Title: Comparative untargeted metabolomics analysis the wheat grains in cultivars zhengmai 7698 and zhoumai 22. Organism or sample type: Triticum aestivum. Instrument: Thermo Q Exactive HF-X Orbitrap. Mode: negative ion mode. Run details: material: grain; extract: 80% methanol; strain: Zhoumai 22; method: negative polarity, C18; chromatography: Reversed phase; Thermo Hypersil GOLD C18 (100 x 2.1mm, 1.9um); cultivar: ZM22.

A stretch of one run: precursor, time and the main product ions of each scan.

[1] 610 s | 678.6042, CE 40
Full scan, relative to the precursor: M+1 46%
strong (>30%): 300.9930 678.6055
medium (5-30%): 84.9465 112.0692 335.3346 365.3197 521.5165

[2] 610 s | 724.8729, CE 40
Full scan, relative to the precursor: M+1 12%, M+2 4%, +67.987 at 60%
strong (>30%): 112.9856 215.0937 215.1201 300.9816
medium (5-30%): 204.8232 224.1186 316.9508 594.9962

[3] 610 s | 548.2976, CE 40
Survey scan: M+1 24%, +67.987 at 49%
strong (>30%): 283.2641 480.3096
medium (5-30%): 78.9585 140.0122 196.0381 300.9868
weak (<5%): 102.0244 195.9100 242.1917

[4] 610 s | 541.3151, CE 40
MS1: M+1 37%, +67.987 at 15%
strong (>30%): 213.9866 473.3253 481.3126 541.3138
medium (5-30%): 78.9584 83.0497 107.9847 125.0614 132.8626 206.2260 255.2361 256.2394 258.0573 300.9732 301.0138 429.3447

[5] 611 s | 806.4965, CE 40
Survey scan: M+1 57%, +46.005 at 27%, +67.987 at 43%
strong (>30%): 279.2368 300.9931
medium (5-30%): 110.9066 130.8624 175.0121 175.9682 463.2096 607.6389 642.5348

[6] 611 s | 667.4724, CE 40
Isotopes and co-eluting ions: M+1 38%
strong (>30%): 301.0003
medium (5-30%): 54.9190 104.9208 148.1417 361.2328 494.3841

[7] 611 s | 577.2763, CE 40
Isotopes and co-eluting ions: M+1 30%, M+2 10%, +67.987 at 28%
strong (>30%): 152.9966 281.2487 509.2881
medium (5-30%): 78.9584 121.8691 146.9615 174.9570 262.9201 297.2469 300.3349 300.9689 301.0128 304.9187

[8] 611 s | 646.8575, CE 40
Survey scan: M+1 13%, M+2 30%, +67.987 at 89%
strong (>30%): 300.9959
medium (5-30%): 60.9536 78.0436 84.9600 601.3075

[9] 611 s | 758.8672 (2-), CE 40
strong (>30%): 213.6780 213.7042 300.9776
medium (5-30%): 136.4395 156.5405 951.0967 1458.6621 1499.7737

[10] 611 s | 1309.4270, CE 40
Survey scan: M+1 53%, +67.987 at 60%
strong (>30%): 300.9821
medium (5-30%): 135.0053 221.7528 300.9157 301.0373 460.3766 495.8860 658.2662 714.9589

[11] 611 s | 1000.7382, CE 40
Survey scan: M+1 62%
strong (>30%): 279.2330 1000.7386
medium (5-30%): 78.9580
weak (<5%): 152.9957 279.2680 300.9668 301.0081 415.2254

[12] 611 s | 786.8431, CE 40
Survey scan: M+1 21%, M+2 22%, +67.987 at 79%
strong (>30%): 300.9972
medium (5-30%): 156.8736 299.8560 617.8320 710.9577 711.0944

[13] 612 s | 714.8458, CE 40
strong (>30%): 78.9579 152.9950 255.2330
weak (<5%): 255.2012 300.9862 458.2704

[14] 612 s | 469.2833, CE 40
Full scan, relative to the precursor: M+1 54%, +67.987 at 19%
strong (>30%): 96.9590 469.2851
medium (5-30%): 112.9844 248.9634 300.9858
weak (<5%): 54.9996 79.9565 156.0227 263.0009 422.4563

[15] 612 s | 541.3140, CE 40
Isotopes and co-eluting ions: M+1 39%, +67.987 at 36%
strong (>30%): 215.1153 256.2399 429.3454 473.3290 481.3139 541.3162
medium (5-30%): 78.9586 83.0497 125.0609 255.2352 300.9657 301.0049 357.3200 508.5265

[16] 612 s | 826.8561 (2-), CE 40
strong (>30%): 279.2329 766.5406
medium (5-30%): 215.2014 215.2277 301.0042
weak (<5%): 121.3090 142.3640 277.2188 281.2487 786.6646 976.7239 1076.3079

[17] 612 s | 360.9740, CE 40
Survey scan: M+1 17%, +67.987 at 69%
strong (>30%): 89.0232 157.0110 215.1919 293.1839
medium (5-30%): 64.0431 74.0650 96.9598 112.9853 188.9399 215.2316 221.7562 225.0009 300.9961 340.9896

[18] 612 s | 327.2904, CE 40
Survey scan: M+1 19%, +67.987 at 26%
strong (>30%): 59.0126 327.2906
medium (5-30%): 300.9633 301.0072
weak (<5%): 102.9484 146.9389 190.9298 190.9948 216.9292 256.2015 281.2877 307.0045

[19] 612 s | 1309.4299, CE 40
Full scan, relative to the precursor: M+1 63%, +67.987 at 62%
strong (>30%): 213.9507 213.9768
medium (5-30%): 300.9723 301.0129

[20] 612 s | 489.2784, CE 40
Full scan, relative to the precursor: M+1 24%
strong (>30%): 283.1106
medium (5-30%): 148.9562 284.9344 300.9679 301.0110
weak (<5%): 156.0367 202.1210 216.9468 250.0657 267.0818 283.0773 352.9229

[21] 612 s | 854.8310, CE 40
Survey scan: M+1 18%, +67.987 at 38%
strong (>30%): 214.4102 300.9881
medium (5-30%): 62.4260 160.1940 214.3855 262.4290 353.1072

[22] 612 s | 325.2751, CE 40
strong (>30%): 213.8686 325.2754
medium (5-30%): 59.0131 78.9586 136.9326 180.9207 183.0127 213.8436 264.9901 279.2376 281.2888 284.9998 300.9747 301.0159 306.9582
weak (<5%): 92.9752 128.9562 164.9290 276.9922 304.9890

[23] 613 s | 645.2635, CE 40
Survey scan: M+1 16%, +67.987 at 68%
strong (>30%): 215.0883 215.1138 300.9991
medium (5-30%): 55.0726 69.9468 82.9651 114.0575 258.7650 281.2492 333.6876 509.2896 546.1067

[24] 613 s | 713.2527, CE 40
strong (>30%): 78.9578 152.9948 221.7476 253.2198 255.2350 279.2326 280.2410 300.9999
medium (5-30%): 56.9745 147.9956 221.7720 221.8389 254.2246 256.2378 272.1361 272.8632 281.2493 300.9377 353.9315 365.8237 385.0826 506.4416 509.2914 695.3821

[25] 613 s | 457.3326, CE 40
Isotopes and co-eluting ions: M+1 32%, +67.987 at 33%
strong (>30%): 109.0647 457.3331
medium (5-30%): 107.0491 300.9875 303.2692 413.3435 431.3528
weak (<5%): 78.9581 87.0656 145.1219 152.9949 271.7284 301.1798 357.3165 381.4395 395.3306 437.0048

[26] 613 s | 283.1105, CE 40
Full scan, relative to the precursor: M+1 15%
strong (>30%): 283.1106
medium (5-30%): 267.0793
weak (<5%): 75.9283 134.0990 172.0027 194.9880 202.9940 214.9947 216.9927 222.9819 242.9893 262.9932 268.0904

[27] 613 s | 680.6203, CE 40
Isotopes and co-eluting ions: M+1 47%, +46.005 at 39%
strong (>30%): 300.9778 337.3526 680.6224
medium (5-30%): 61.0602 94.0913 383.3589 624.4913 645.6904

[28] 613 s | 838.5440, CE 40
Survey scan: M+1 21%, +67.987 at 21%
strong (>30%): 78.9585 99.9697 102.9211 190.8903 216.2717 222.8882 300.9820 399.2939

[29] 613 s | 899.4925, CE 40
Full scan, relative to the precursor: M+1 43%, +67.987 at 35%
strong (>30%): 215.7814
medium (5-30%): 71.0304 238.0041 300.9792 329.3456 484.8513

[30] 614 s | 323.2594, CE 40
strong (>30%): 214.7760 255.2331 279.2695 323.2641
medium (5-30%): 85.0651 102.9571 112.8815 178.9936 186.9409 196.2526 208.0301 214.7501 214.9936 216.9901 254.9283 262.9953 300.9694 301.0047 302.9892

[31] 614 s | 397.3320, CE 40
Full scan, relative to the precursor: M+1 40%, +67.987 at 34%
strong (>30%): 397.3325
medium (5-30%): 90.9335 146.9245 192.9313 209.1928 214.7517 221.7522 300.9822 333.3181
weak (<5%): 154.8139 214.7908 301.8204 351.3315

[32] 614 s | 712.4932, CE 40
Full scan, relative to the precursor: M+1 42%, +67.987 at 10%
strong (>30%): 78.9579 152.9952 213.8764 213.9030 253.2170 255.2335 279.2330 712.4944
medium (5-30%): 301.0012 309.3281 432.2567 441.1186 709.6904

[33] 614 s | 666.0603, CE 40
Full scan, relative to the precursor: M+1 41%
strong (>30%): 300.9977 666.0607
medium (5-30%): 184.0421 496.2737 527.5219

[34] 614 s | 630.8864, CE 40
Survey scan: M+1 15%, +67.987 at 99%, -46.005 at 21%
strong (>30%): 217.9935 218.0208 300.9862
medium (5-30%): 186.0774 224.9460 249.8695 267.9991

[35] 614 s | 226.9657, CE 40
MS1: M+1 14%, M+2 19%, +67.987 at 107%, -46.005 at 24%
strong (>30%): 130.9827 158.9777
medium (5-30%): 86.9936 102.9887 114.9876 142.9934 152.9963 162.9982 178.9943 206.9897
weak (<5%): 67.0496 70.9937 70.9980 78.9583 92.9955 102.9818 159.0061 166.9933 181.0724 187.0007 197.1004 207.0088

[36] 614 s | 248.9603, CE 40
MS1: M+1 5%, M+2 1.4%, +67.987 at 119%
strong (>30%): 112.9846
weak (<5%): 180.9726

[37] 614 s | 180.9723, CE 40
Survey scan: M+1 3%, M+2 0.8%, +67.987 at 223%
strong (>30%): 112.9845
weak (<5%): 101.0230

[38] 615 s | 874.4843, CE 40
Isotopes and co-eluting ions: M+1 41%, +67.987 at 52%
strong (>30%): 300.9738 301.0155 710.6003
medium (5-30%): 66.0706 97.0037 120.8707 489.7052 577.2874 842.5832

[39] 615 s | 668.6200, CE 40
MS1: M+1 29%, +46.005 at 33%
strong (>30%): 214.8127 300.9875 668.6209
medium (5-30%): 130.8287 173.8437 323.2930 323.3372 369.3424

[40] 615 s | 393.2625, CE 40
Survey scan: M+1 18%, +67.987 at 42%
strong (>30%): 300.9860 325.2750 393.2635
medium (5-30%): 78.9585 180.9245 281.2900 324.9701 325.1879 333.0028 373.0043
weak (<5%): 96.9742

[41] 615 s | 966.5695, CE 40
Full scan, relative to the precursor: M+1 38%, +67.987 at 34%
strong (>30%): 300.9926
medium (5-30%): 471.3551 481.1739 709.6611 930.0147

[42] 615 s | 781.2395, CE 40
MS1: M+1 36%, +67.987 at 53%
strong (>30%): 300.9853
medium (5-30%): 66.0327 67.9249 710.8121

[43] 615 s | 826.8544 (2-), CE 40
strong (>30%): 216.5206 279.2334 766.5395
medium (5-30%): 216.5463 281.2489 300.9744 301.0112
weak (<5%): 301.7864 455.2262 577.7538 760.3337

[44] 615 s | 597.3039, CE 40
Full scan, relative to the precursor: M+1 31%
strong (>30%): 78.9586 221.7457 281.2512 324.9696 597.3055
medium (5-30%): 152.9959 221.0998 221.7677 241.0142 300.9650 301.0117 306.9562 325.2765 392.9569 442.4600 482.8416

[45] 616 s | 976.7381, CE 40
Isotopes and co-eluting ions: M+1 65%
strong (>30%): 255.2334 279.2330 976.7393
medium (5-30%): 78.9578 152.9963 300.9998
weak (<5%): 212.8833 223.9325 327.8607 432.9531

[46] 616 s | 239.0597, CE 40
strong (>30%): 102.9557 223.0283
medium (5-30%): 74.9897 91.0210 112.9844
weak (<5%): 149.0096 190.9939 199.0018 206.9986 218.9882 239.0627

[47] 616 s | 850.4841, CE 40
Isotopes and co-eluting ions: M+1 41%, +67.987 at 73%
strong (>30%): 300.9815
medium (5-30%): 163.9919 203.9721 278.9004 333.8627 379.8555

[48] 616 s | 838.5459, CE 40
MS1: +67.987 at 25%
strong (>30%): 214.1272
medium (5-30%): 78.9583 167.8436 214.1527 240.2475 300.9776 301.0189 536.1640 598.4342

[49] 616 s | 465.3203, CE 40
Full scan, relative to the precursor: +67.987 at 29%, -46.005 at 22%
strong (>30%): 300.9928 397.3323
medium (5-30%): 122.9666 192.9298 294.2436 397.2450

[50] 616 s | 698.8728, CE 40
strong (>30%): 69.9631 76.9931 89.8842 92.9965 126.1043 221.7586 232.1368 300.9450 301.0037 341.2627 375.2050 436.9922

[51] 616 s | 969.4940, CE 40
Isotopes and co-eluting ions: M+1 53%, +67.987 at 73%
strong (>30%): 214.2673 279.2364 301.0049 833.5341
medium (5-30%): 78.9588 102.1093 255.2361 289.2104 398.7783 586.5676
